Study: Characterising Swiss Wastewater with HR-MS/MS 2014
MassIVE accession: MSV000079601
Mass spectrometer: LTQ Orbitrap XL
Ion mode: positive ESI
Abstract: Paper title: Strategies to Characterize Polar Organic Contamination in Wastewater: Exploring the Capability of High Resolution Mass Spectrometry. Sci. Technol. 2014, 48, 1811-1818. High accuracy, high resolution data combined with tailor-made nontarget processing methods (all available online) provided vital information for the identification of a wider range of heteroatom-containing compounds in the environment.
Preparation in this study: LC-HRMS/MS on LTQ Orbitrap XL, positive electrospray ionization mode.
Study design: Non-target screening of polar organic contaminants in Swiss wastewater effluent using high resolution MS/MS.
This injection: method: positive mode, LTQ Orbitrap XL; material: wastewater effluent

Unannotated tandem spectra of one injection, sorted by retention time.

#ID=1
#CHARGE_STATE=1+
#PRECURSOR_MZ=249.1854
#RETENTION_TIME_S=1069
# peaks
173.1578 ... 0.04
189.0611 ... 0.13
191.0981 ... 0.08
202.9459 ... 0.08
205.0193 ... 0.08
207.0176 ... 0.09
213.1117 ... 0.06
216.8348 ... 0.11
231.0297 ... 1.00
//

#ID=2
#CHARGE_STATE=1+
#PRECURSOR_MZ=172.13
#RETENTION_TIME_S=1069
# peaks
88.9372 ... 0.15
89.9171 ... 0.11
128.0368 ... 0.09
153.9426 ... 0.36
154.9592 ... 1.00
//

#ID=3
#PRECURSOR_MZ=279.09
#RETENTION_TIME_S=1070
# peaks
148.8979 ... 0.65
200.9355 ... 1.00
204.0982 ... 0.05
204.7699 ... 0.81
219.0656 ... 0.04
232.8927 ... 0.06
246.9251 ... 0.42
261.1100 ... 0.11
//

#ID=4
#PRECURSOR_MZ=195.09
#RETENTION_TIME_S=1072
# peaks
80.8824 ... 0.04
88.9475 ... 0.20
96.9463 ... 0.08
107.0079 ... 0.08
125.0059 ... 0.07
126.9162 ... 0.08
130.9249 ... 0.07
132.8731 ... 0.53
135.0069 ... 0.22
137.9101 ... 0.66
138.9652 ... 0.06
148.8625 ... 0.19
153.0381 ... 0.05
161.1239 ... 0.04
166.0688 ... 0.07
166.9098 ... 0.21
176.9845 ... 1.00
177.8296 ... 0.08
//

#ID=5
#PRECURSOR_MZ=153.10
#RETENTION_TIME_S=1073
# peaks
83.9878 ... 0.08
106.9355 ... 0.08
110.9140 ... 0.14
120.9017 ... 1.00
125.0135 ... 0.17
135.0230 ... 0.12
//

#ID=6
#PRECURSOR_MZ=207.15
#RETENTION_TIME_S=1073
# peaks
88.8601 ... 0.52
106.8462 ... 0.04
129.0408 ... 0.06
132.9724 ... 0.89
145.0002 ... 0.53
147.0430 ... 0.18
148.8784 ... 0.09
150.9097 ... 1.00
160.9054 ... 0.15
164.9750 ... 0.34
174.8390 ... 0.42
179.0280 ... 0.07
188.9038 ... 0.68
190.1416 ... 0.09
191.0143 ... 0.10
191.8250 ... 0.06
//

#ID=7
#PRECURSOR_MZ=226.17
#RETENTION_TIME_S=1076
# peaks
136.1569 ... 0.06
141.8651 ... 0.11
165.9480 ... 0.08
169.9776 ... 0.99
184.0361 ... 1.00
193.9971 ... 0.13
207.8839 ... 0.30
208.9613 ... 0.08
210.8644 ... 0.08
//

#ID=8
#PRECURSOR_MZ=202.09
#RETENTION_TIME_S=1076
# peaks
123.9972 ... 0.08
128.1227 ... 0.06
130.9545 ... 0.04
132.0351 ... 0.06
138.0124 ... 0.16
145.8404 ... 1.00
147.0348 ... 0.06
149.9449 ... 0.05
160.0453 ... 0.06
168.9077 ... 0.04
169.9538 ... 0.21
174.0218 ... 0.04
184.8543 ... 0.48
//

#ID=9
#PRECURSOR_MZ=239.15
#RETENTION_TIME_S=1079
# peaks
72.0048 ... 0.05
90.8888 ... 0.10
118.9740 ... 0.09
126.9015 ... 0.06
133.0145 ... 0.13
150.9169 ... 0.08
168.9644 ... 0.10
170.9183 ... 0.07
176.9707 ... 0.06
181.9801 ... 1.00
193.1519 ... 0.12
195.0325 ... 0.28
203.0579 ... 0.09
206.9921 ... 0.60
208.8971 ... 0.28
211.0631 ... 0.13
221.0444 ... 0.64
222.7446 ... 0.14
//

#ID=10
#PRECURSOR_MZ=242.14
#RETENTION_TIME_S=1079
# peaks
87.9330 ... 0.13
116.0127 ... 0.15
144.1593 ... 0.05
157.9617 ... 0.28
172.1228 ... 0.10
184.0596 ... 0.05
185.9707 ... 1.00
193.0072 ... 0.08
197.9103 ... 0.27
199.9388 ... 0.61
210.0291 ... 0.08
212.0154 ... 0.07
224.0849 ... 0.58
//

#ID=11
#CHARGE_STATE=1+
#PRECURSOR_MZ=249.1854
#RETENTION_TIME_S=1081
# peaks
189.1535 ... 0.11
191.0566 ... 0.05
202.9643 ... 0.12
207.0715 ... 0.06
213.0601 ... 0.07
216.9755 ... 0.12
230.9674 ... 1.00
//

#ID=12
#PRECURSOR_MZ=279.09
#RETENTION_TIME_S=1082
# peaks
148.8774 ... 0.59
200.9803 ... 1.00
219.1687 ... 0.04
233.0737 ... 0.06
246.9235 ... 0.36
261.0622 ... 0.13
//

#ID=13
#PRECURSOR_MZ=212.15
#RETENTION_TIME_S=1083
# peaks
122.0884 ... 0.04
125.9344 ... 0.07
134.0353 ... 0.11
152.0738 ... 0.06
162.9736 ... 0.10
165.8435 ... 0.16
169.9521 ... 1.00
176.0267 ... 0.09
178.9805 ... 0.04
179.8522 ... 0.11
184.0371 ... 0.06
194.1088 ... 0.55
194.9782 ... 0.20
//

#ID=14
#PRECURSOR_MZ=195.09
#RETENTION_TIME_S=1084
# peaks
88.8804 ... 0.10
132.9983 ... 0.12
135.0374 ... 0.13
137.8852 ... 0.22
149.0175 ... 0.24
162.7958 ... 1.00
177.1000 ... 0.36
//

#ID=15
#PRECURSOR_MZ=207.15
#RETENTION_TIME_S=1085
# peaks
71.9247 ... 0.21
129.0448 ... 0.08
132.0354 ... 0.04
132.9530 ... 0.50
137.0632 ... 0.06
145.0154 ... 0.45
149.0115 ... 0.16
150.9527 ... 1.00
160.9534 ... 0.09
162.0270 ... 0.06
164.9924 ... 0.19
174.8994 ... 0.33
179.0919 ... 0.09
189.0574 ... 0.50
190.8764 ... 0.07
//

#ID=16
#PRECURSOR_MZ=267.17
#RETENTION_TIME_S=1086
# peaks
154.9680 ... 0.11
156.9535 ... 0.05
179.2274 ... 0.05
189.9025 ... 0.16
193.1433 ... 0.06
197.0885 ... 0.09
207.2098 ... 0.17
207.9778 ... 0.06
210.9614 ... 0.44
212.9675 ... 0.06
216.9310 ... 0.06
220.8858 ... 0.12
225.1502 ... 0.22
231.0639 ... 0.05
234.9091 ... 0.35
237.1484 ... 0.09
249.0038 ... 1.00
250.9334 ... 0.51
//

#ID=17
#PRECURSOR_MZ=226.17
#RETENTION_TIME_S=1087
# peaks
141.8898 ... 0.14
163.0703 ... 0.08
169.9003 ... 1.00
179.9298 ... 0.14
184.0182 ... 0.63
194.0064 ... 0.09
197.9948 ... 0.07
208.0064 ... 0.51
208.9357 ... 0.21
//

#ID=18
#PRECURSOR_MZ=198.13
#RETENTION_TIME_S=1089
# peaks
84.8670 ... 0.05
124.0725 ... 0.15
124.9499 ... 0.12
135.9052 ... 0.12
150.1584 ... 0.04
152.0788 ... 0.07
166.0177 ... 0.07
170.0088 ... 0.20
179.8728 ... 1.00
181.1073 ... 0.15
//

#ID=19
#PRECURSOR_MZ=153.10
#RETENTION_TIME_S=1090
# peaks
83.9658 ... 0.08
120.8565 ... 1.00
124.9781 ... 0.16
134.9931 ... 0.10
135.9493 ... 0.06
//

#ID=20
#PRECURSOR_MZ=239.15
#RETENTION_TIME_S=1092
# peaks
112.9313 ... 0.10
157.1999 ... 0.16
166.9257 ... 0.13
169.1502 ... 0.14
171.0122 ... 0.25
177.0931 ... 0.16
179.0743 ... 0.17
182.0761 ... 1.00
192.9272 ... 0.10
195.0056 ... 0.75
195.9388 ... 0.09
197.1923 ... 0.15
203.2446 ... 0.11
206.8802 ... 0.81
208.8753 ... 0.20
211.2231 ... 0.14
220.9503 ... 0.85
222.0052 ... 0.10
//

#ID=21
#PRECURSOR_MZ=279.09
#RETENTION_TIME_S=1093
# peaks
148.8497 ... 0.67
200.9026 ... 1.00
222.9888 ... 0.06
246.9100 ... 0.52
260.7415 ... 0.04
261.2616 ... 0.11
//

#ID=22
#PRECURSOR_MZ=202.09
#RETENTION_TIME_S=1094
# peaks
96.0272 ... 0.05
101.0333 ... 0.10
102.0764 ... 0.09
113.8836 ... 0.12
123.8763 ... 0.19
127.9445 ... 0.06
131.9629 ... 0.05
137.9274 ... 0.16
141.9554 ... 0.26
155.8823 ... 0.05
157.9676 ... 0.07
160.0351 ... 0.08
166.0845 ... 0.10
169.9868 ... 0.68
174.0260 ... 0.33
184.1058 ... 0.32
184.9672 ... 1.00
//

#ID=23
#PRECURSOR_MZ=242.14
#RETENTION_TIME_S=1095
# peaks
87.9495 ... 0.05
115.8981 ... 0.04
130.1607 ... 0.06
158.0050 ... 0.18
162.9751 ... 0.07
185.9811 ... 1.00
197.9309 ... 0.08
199.9012 ... 0.75
206.9243 ... 0.06
209.9713 ... 0.12
212.1276 ... 0.05
224.0970 ... 0.44
225.2418 ... 0.07
//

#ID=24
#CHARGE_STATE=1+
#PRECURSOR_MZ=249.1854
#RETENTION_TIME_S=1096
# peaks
175.0919 ... 0.09
189.0667 ... 0.12
191.0149 ... 0.06
193.0678 ... 0.05
202.9768 ... 0.06
205.1213 ... 0.05
207.0775 ... 0.05
217.0071 ... 0.11
230.9573 ... 1.00
//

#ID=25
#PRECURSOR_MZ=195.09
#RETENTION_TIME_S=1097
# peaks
96.9663 ... 0.12
126.8790 ... 0.04
130.9926 ... 0.11
133.0356 ... 0.29
134.9320 ... 0.43
137.1341 ... 0.14
137.8611 ... 0.88
144.9152 ... 0.05
149.1268 ... 0.29
151.0309 ... 0.05
153.0904 ... 0.07
176.0504 ... 0.04
177.0312 ... 1.00
177.9127 ... 0.08
180.2181 ... 0.04
//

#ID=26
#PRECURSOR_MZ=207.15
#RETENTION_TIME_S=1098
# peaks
89.0185 ... 0.41
90.9199 ... 0.05
128.9659 ... 0.05
131.0074 ... 0.09
132.9209 ... 0.55
145.0081 ... 0.31
147.0398 ... 0.14
149.0060 ... 0.06
150.9006 ... 1.00
160.8905 ... 0.12
164.8996 ... 0.27
170.9547 ... 0.08
174.7843 ... 0.41
179.0002 ... 0.08
189.0161 ... 0.41
189.9622 ... 0.08
190.9594 ... 0.08
192.0469 ... 0.05
//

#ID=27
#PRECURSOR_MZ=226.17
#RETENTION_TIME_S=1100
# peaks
124.0113 ... 0.05
141.8894 ... 0.18
155.9993 ... 0.05
166.0557 ... 0.08
166.9677 ... 0.07
170.0011 ... 1.00
181.9417 ... 0.05
184.0318 ... 0.65
194.0690 ... 0.12
197.7807 ... 0.08
208.0344 ... 0.23
208.9875 ... 0.07
//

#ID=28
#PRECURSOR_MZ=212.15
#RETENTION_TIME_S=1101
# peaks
82.9690 ... 0.04
138.8563 ... 0.08
163.0468 ... 0.10
165.9314 ... 0.04
166.9835 ... 0.04
169.0689 ... 0.04
169.9630 ... 1.00
180.0944 ... 0.12
184.0566 ... 0.08
194.0097 ... 0.24
195.0540 ... 0.24
//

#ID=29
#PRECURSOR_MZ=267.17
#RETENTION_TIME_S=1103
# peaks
98.8951 ... 0.22
154.9876 ... 0.10
163.0058 ... 0.11
181.9283 ... 0.07
189.0096 ... 0.12
189.7988 ... 0.13
191.1537 ... 0.09
209.0570 ... 0.07
210.9198 ... 0.58
219.0397 ... 0.06
220.9968 ... 0.10
223.0214 ... 0.21
225.0685 ... 0.65
231.1623 ... 0.08
233.0387 ... 0.07
234.9834 ... 0.20
248.9796 ... 1.00
250.8602 ... 0.68
//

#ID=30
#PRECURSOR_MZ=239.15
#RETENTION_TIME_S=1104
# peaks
71.9492 ... 0.10
90.9279 ... 0.12
111.0040 ... 0.06
132.9692 ... 0.15
137.0983 ... 0.08
169.0944 ... 0.08
171.0911 ... 0.16
177.0645 ... 0.11
182.0680 ... 1.00
193.0206 ... 0.21
195.0401 ... 0.36
197.0664 ... 0.07
203.0653 ... 0.15
206.8724 ... 0.56
208.9464 ... 0.18
221.0488 ... 0.66
221.9969 ... 0.09
223.0778 ... 0.16
//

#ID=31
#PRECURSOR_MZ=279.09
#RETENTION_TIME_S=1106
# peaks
148.8315 ... 0.70
200.8846 ... 0.84
204.7748 ... 1.00
211.0347 ... 0.04
246.8966 ... 0.34
261.0620 ... 0.08
//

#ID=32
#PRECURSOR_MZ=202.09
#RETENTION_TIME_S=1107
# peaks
121.9305 ... 0.08
123.9741 ... 0.05
126.9953 ... 0.05
145.9694 ... 1.00
155.9383 ... 0.10
158.0902 ... 0.04
165.9972 ... 0.05
169.8703 ... 0.28
173.9585 ... 0.05
184.1609 ... 0.17
185.0443 ... 0.22
//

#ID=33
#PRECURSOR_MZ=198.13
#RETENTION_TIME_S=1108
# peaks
113.9909 ... 0.04
154.8110 ... 0.11
156.0238 ... 0.06
161.9801 ... 0.05
166.1412 ... 0.14
171.0062 ... 0.07
179.8616 ... 1.00
180.8931 ... 0.12
//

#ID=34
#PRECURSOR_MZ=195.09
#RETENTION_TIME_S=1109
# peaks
88.9621 ... 0.19
130.8363 ... 0.10
133.0569 ... 0.22
135.0291 ... 0.18
135.9149 ... 0.17
136.8875 ... 0.06
137.9373 ... 0.71
148.9028 ... 0.29
151.0265 ... 0.17
152.9807 ... 0.09
166.8889 ... 0.16
176.9948 ... 1.00
178.0767 ... 0.07
//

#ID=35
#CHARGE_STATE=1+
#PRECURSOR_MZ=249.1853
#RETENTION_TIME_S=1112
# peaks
161.0554 ... 0.04
172.9913 ... 0.05
174.9453 ... 0.07
186.9719 ... 0.06
189.0596 ... 0.09
193.0415 ... 0.04
202.8752 ... 0.12
204.9764 ... 0.06
216.8766 ... 0.12
230.9842 ... 1.00
//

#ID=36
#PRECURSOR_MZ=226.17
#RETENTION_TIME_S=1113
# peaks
141.9875 ... 0.12
169.9950 ... 1.00
181.9770 ... 0.06
183.9599 ... 0.60
198.1057 ... 0.07
208.0145 ... 0.17
209.9804 ... 0.05
//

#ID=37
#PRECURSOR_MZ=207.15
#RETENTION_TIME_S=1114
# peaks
71.8950 ... 0.31
88.9449 ... 0.51
97.0736 ... 0.05
101.0592 ... 0.05
108.9849 ... 0.04
129.0486 ... 0.08
132.9500 ... 0.54
134.9013 ... 0.06
145.0520 ... 0.57
146.8887 ... 0.09
150.9627 ... 1.00
161.2045 ... 0.04
164.9533 ... 0.27
178.9965 ... 0.12
189.0725 ... 0.57
//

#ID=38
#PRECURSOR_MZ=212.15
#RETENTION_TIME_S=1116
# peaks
119.0435 ... 0.04
126.0440 ... 0.15
137.9876 ... 0.06
138.9104 ... 0.08
162.8880 ... 0.20
166.0817 ... 0.06
168.1745 ... 0.05
169.8806 ... 1.00
176.1362 ... 0.06
180.0237 ... 0.20
194.0544 ... 0.44
195.0443 ... 0.11
//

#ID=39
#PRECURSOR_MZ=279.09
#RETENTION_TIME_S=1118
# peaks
148.8892 ... 0.45
200.8763 ... 1.00
204.7890 ... 0.82
223.0492 ... 0.05
246.9815 ... 0.44
260.8567 ... 0.14
//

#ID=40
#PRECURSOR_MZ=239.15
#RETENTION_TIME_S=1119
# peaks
77.9210 ... 0.06
85.0062 ... 0.06
90.8884 ... 0.13
118.8643 ... 0.12
132.9845 ... 0.13
142.9850 ... 0.06
146.8989 ... 0.10
161.1548 ... 0.06
164.7985 ... 0.09
179.1562 ... 0.15
181.9900 ... 1.00
183.0681 ... 0.14
193.0867 ... 0.08
195.0041 ... 0.80
202.9465 ... 0.14
206.9121 ... 0.98
208.9481 ... 0.44
220.9812 ... 0.90
//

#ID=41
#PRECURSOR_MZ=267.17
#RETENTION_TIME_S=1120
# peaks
190.1561 ... 0.04
210.9103 ... 0.16
225.1321 ... 0.05
248.9202 ... 0.16
250.2142 ... 0.04
250.8615 ... 1.00
//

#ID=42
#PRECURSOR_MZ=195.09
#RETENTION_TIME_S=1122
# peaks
106.8810 ... 0.05
118.9185 ... 0.07
130.8871 ... 0.08
133.0976 ... 0.27
134.9898 ... 0.07
137.0097 ... 0.06
137.9582 ... 0.43
148.9528 ... 0.52
149.9914 ... 0.06
150.9533 ... 0.05
152.9748 ... 0.10
161.9568 ... 0.05
164.9576 ... 0.06
167.1422 ... 0.19
177.0474 ... 1.00
177.9490 ... 0.05
180.9303 ... 0.05
//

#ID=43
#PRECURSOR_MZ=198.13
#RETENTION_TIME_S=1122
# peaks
96.0223 ... 0.10
114.1006 ... 0.16
119.1451 ... 0.07
125.0997 ... 0.06
127.0393 ... 0.04
128.0990 ... 0.07
139.0397 ... 0.05
141.8812 ... 0.11
150.9510 ... 0.07
153.8997 ... 0.09
155.0013 ... 0.04
156.0756 ... 0.05
165.9692 ... 0.27
170.0364 ... 0.06
179.9188 ... 1.00
181.0513 ... 0.11
//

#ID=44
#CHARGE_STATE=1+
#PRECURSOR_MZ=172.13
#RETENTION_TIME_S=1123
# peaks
88.9476 ... 0.10
89.9793 ... 0.09
126.0734 ... 0.08
126.9659 ... 0.09
128.0330 ... 0.08
139.8330 ... 1.00
141.0444 ... 0.06
153.9823 ... 0.11
154.9117 ... 0.36
//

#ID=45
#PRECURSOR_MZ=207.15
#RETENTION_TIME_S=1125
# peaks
88.9875 ... 0.24
128.9591 ... 0.09
133.0055 ... 0.41
136.9906 ... 0.04
144.9730 ... 0.39
149.0296 ... 0.07
151.0220 ... 1.00
161.0407 ... 0.16
165.0226 ... 0.11
174.8798 ... 0.21
178.9046 ... 0.04
189.0777 ... 0.41
192.0216 ... 0.12
//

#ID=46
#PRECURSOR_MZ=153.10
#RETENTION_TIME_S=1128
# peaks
68.9553 ... 0.07
78.9167 ... 0.05
83.9167 ... 0.06
95.0012 ... 0.37
97.0455 ... 0.12
108.9203 ... 0.20
110.9863 ... 0.24
124.9779 ... 0.83
134.9273 ... 1.00
138.8912 ... 0.45
//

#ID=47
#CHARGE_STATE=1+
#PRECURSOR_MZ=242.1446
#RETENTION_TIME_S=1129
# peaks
102.1013 ... 0.05
157.9824 ... 0.13
171.9841 ... 0.04
185.9389 ... 0.71
196.1114 ... 0.06
200.0028 ... 1.00
205.8923 ... 0.13
209.9902 ... 0.31
211.7803 ... 0.12
223.9595 ... 0.56
225.1764 ... 0.07
//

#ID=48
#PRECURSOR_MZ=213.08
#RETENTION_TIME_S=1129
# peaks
71.9776 ... 0.23
77.9021 ... 0.28
87.9457 ... 0.13
92.8956 ... 0.08
124.9903 ... 0.12
134.8890 ... 0.11
140.9750 ... 0.18
153.0350 ... 0.10
166.8086 ... 0.07
168.0086 ... 0.05
171.0089 ... 0.30
177.1067 ... 0.12
181.0086 ... 0.80
182.9445 ... 0.05
185.0334 ... 0.98
194.9276 ... 1.00
//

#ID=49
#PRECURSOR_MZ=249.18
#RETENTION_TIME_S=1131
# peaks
173.0212 ... 0.05
174.8497 ... 0.08
189.0017 ... 0.10
190.9255 ... 0.06
193.0278 ... 0.06
202.8762 ... 0.12
205.0720 ... 0.08
207.0872 ... 0.08
213.0602 ... 0.05
216.9548 ... 0.13
231.0277 ... 1.00
//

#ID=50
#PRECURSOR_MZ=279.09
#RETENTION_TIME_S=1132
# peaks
148.8212 ... 0.37
200.9298 ... 1.00
204.7834 ... 0.53
233.0837 ... 0.05
246.9696 ... 0.23
260.8801 ... 0.04
//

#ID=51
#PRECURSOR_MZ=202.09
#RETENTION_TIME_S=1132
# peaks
99.9100 ... 0.04
124.0784 ... 0.05
145.8976 ... 1.00
166.0190 ... 0.08
169.9967 ... 0.48
183.9710 ... 0.32
185.0997 ... 0.18
//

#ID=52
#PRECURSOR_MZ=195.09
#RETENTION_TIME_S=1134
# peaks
80.9371 ... 0.12
88.9804 ... 0.20
96.9612 ... 0.07
125.0449 ... 0.10
130.9126 ... 0.11
133.0572 ... 0.30
135.1442 ... 0.08
136.0017 ... 0.06
137.0076 ... 0.05
137.9657 ... 0.56
149.1147 ... 0.12
151.1016 ... 0.13
152.9445 ... 0.06
158.8779 ... 0.13
165.1477 ... 0.08
167.0002 ... 0.08
177.0160 ... 1.00
178.0623 ... 0.21
//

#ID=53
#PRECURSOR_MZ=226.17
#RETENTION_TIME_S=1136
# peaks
141.0700 ... 0.07
141.9411 ... 0.16
144.1349 ... 0.06
169.9181 ... 0.84
183.9923 ... 1.00
193.8947 ... 0.12
207.9837 ... 0.29
//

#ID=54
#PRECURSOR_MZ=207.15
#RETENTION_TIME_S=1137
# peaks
71.9768 ... 0.23
73.0679 ... 0.09
88.9837 ... 0.31
111.0903 ... 0.05
119.0594 ... 0.06
122.9780 ... 0.05
132.9304 ... 0.63
135.8302 ... 0.05
144.8644 ... 0.43
148.9615 ... 0.10
150.9609 ... 1.00
160.9508 ... 0.09
164.9390 ... 0.08
174.9834 ... 0.49
178.0654 ... 0.04
179.0408 ... 0.16
189.0081 ... 0.47
//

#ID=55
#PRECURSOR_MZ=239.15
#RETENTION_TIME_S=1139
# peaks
71.9403 ... 0.09
77.9889 ... 0.14
90.8968 ... 0.09
120.9438 ... 0.08
122.9238 ... 0.08
132.9591 ... 0.24
150.9446 ... 0.08
160.9543 ... 0.06
163.0294 ... 0.10
180.8539 ... 0.07
182.0117 ... 1.00
182.9681 ... 0.05
194.8469 ... 0.19
207.0260 ... 0.49
208.9667 ... 0.39
210.9496 ... 0.07
221.0793 ... 0.49
224.9776 ... 0.07
//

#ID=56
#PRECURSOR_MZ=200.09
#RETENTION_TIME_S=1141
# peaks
73.0047 ... 0.13
84.9083 ... 0.15
90.9568 ... 0.06
111.0352 ... 0.05
112.0609 ... 0.29
118.9473 ... 0.07
122.0363 ... 0.09
125.8701 ... 0.45
127.0692 ... 0.37
154.9574 ... 0.35
155.8776 ... 0.18
166.7953 ... 0.04
167.9415 ... 0.62
171.9059 ... 1.00
182.0424 ... 0.99
183.0052 ... 0.66
//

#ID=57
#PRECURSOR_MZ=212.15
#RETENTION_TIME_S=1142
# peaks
133.0017 ... 0.04
155.9128 ... 0.06
163.2105 ... 0.04
166.0907 ... 0.05
167.8882 ... 0.06
170.0007 ... 1.00
177.0955 ... 0.04
179.8900 ... 0.43
184.0111 ... 0.14
194.0687 ... 0.30
195.0165 ... 0.18
196.9583 ... 0.05
//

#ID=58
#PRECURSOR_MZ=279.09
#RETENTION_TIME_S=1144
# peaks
148.8868 ... 0.74
200.9252 ... 1.00
204.8495 ... 0.94
222.9983 ... 0.06
246.9583 ... 0.37
260.8894 ... 0.06
//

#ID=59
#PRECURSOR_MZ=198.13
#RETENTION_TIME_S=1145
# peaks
114.0234 ... 0.13
123.0771 ... 0.05
125.0431 ... 0.17
137.9682 ... 0.10
140.0611 ... 0.06
141.9299 ... 0.09
150.8451 ... 0.06
153.9721 ... 0.07
154.9260 ... 0.06
165.9438 ... 0.14
170.1288 ... 0.06
179.8744 ... 1.00
180.9109 ... 0.15
//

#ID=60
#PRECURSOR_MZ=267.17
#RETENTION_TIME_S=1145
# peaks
98.8794 ... 0.10
117.1372 ... 0.09
137.0291 ... 0.13
154.8353 ... 0.10
188.1714 ... 0.06
189.8982 ... 0.07
193.1337 ... 0.08
197.0215 ... 0.09
211.0137 ... 0.50
212.8427 ... 0.07
220.8027 ... 0.12
224.7525 ... 0.23
225.2813 ... 0.07
235.0290 ... 0.45
239.0751 ... 0.13
248.9582 ... 1.00
250.7870 ... 0.87
263.1015 ... 0.07
//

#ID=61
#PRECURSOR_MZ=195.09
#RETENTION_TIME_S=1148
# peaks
88.9224 ... 0.06
132.9609 ... 0.09
134.9790 ... 0.08
137.9126 ... 0.15
148.8771 ... 0.05
162.1628 ... 0.04
162.8339 ... 1.00
176.8842 ... 0.30
//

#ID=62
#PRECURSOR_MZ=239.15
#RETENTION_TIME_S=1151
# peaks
78.0221 ... 0.14
109.1167 ... 0.05
118.9866 ... 0.05
130.9627 ... 0.07
132.8846 ... 0.29
163.1512 ... 0.09
171.0398 ... 0.13
181.9182 ... 1.00
183.1130 ... 0.04
191.8032 ... 0.09
192.9333 ... 0.10
194.9252 ... 0.42
197.1147 ... 0.07
203.1261 ... 0.09
206.8819 ... 0.54
210.9825 ... 0.10
221.0363 ... 0.63
222.9733 ... 0.07
//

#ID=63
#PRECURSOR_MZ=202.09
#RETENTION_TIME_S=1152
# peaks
123.9935 ... 0.10
127.8854 ... 0.08
131.8721 ... 0.05
137.8626 ... 0.13
146.0124 ... 1.00
158.0011 ... 0.06
166.0018 ... 0.05
169.8164 ... 0.42
174.0961 ... 0.17
183.9706 ... 0.28
185.1677 ... 0.23
//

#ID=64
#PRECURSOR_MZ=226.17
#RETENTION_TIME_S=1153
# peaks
91.0488 ... 0.09
141.8859 ... 0.15
169.8991 ... 0.99
179.8176 ... 0.09
180.8558 ... 0.09
182.0347 ... 0.06
183.9859 ... 1.00
193.9815 ... 0.13
194.9276 ... 0.06
198.0529 ... 0.13
208.1043 ... 0.35
209.0240 ... 0.14
//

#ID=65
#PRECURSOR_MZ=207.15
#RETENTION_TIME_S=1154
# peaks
71.9307 ... 0.18
88.9590 ... 0.26
125.0955 ... 0.05
129.1360 ... 0.08
130.9878 ... 0.09
132.8967 ... 0.58
140.9241 ... 0.04
145.0741 ... 0.50
146.9997 ... 0.09
149.0732 ... 0.07
151.0208 ... 1.00
161.0432 ... 0.18
162.9742 ... 0.07
165.0432 ... 0.19
171.0926 ... 0.08
179.0962 ... 0.09
188.9522 ... 0.49
190.1487 ... 0.05
//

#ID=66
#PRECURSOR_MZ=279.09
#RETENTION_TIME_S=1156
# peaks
148.8232 ... 0.57
200.9283 ... 1.00
204.8354 ... 0.85
247.0490 ... 0.31
261.1561 ... 0.08
//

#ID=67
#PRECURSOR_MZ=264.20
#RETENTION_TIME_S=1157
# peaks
177.0032 ... 0.04
188.9287 ... 0.05
190.9245 ... 0.14
200.0019 ... 0.08
201.1682 ... 0.04
218.0848 ... 0.09
219.0289 ... 0.18
221.8757 ... 0.64
229.0718 ... 0.09
231.8640 ... 0.82
245.9711 ... 1.00
246.9602 ... 0.13
248.7564 ... 0.12
249.8611 ... 0.05
//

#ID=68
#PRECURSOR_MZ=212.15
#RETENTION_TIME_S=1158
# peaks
82.0502 ... 0.06
82.8696 ... 0.07
118.8933 ... 0.08
126.0195 ... 0.14
155.0021 ... 0.04
156.1310 ... 0.10
163.0364 ... 0.20
169.9732 ... 1.00
179.8423 ... 0.20
184.1673 ... 0.06
191.8106 ... 0.07
194.0711 ... 0.61
194.9283 ... 0.21
197.2410 ... 0.05
//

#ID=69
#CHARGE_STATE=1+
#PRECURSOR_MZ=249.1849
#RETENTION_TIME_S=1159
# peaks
164.8932 ... 0.05
173.0534 ... 0.05
187.1119 ... 0.05
189.1322 ... 0.14
192.9887 ... 0.04
202.8595 ... 0.10
216.9397 ... 0.20
230.9990 ... 1.00
//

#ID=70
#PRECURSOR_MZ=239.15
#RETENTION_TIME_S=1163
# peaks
71.9904 ... 0.09
123.0293 ... 0.08
132.9530 ... 0.11
163.0926 ... 0.05
171.0180 ... 0.14
179.1424 ... 0.10
182.0648 ... 1.00
192.9737 ... 0.15
194.9973 ... 0.21
196.9283 ... 0.08
203.0987 ... 0.10
207.0083 ... 0.56
208.8357 ... 0.18
211.0637 ... 0.07
221.0571 ... 0.41
222.1247 ... 0.04
223.0727 ... 0.09
225.1128 ... 0.05
//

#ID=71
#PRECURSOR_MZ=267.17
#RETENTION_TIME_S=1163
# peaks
121.0904 ... 0.07
154.8011 ... 0.17
181.9872 ... 0.09
183.0121 ... 0.12
189.0807 ... 0.10
189.9735 ... 0.15
207.0176 ... 0.14
211.0267 ... 0.56
217.2265 ... 0.12
220.9440 ... 0.62
223.0764 ... 0.07
225.0671 ... 0.28
230.9136 ... 0.34
234.8905 ... 0.33
238.9948 ... 0.08
249.0365 ... 0.87
250.2823 ... 0.09
250.9211 ... 1.00
//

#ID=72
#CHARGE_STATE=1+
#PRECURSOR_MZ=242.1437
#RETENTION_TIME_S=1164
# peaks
87.9687 ... 0.04
153.9042 ... 0.06
157.8302 ... 0.22
170.9443 ... 0.04
185.9341 ... 1.00
196.0353 ... 0.07
197.8284 ... 0.05
200.0796 ... 0.94
212.0975 ... 0.08
223.9355 ... 0.54
225.1901 ... 0.17
//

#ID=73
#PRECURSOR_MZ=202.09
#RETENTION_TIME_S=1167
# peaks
97.8872 ... 0.08
102.0929 ... 0.10
103.9708 ... 0.04
123.8446 ... 0.08
131.8276 ... 0.05
136.9769 ... 0.04
137.8656 ... 0.06
139.8641 ... 0.05
146.0233 ... 1.00
155.9401 ... 0.09
157.0566 ... 0.12
160.0380 ... 0.07
167.0373 ... 0.13
169.9169 ... 0.40
174.0311 ... 0.04
184.0832 ... 0.35
185.0543 ... 0.10
//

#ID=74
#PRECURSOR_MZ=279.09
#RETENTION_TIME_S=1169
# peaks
148.8405 ... 0.63
200.9120 ... 1.00
204.7770 ... 0.67
222.9531 ... 0.04
232.9916 ... 0.05
246.9268 ... 0.36
260.9201 ... 0.05
//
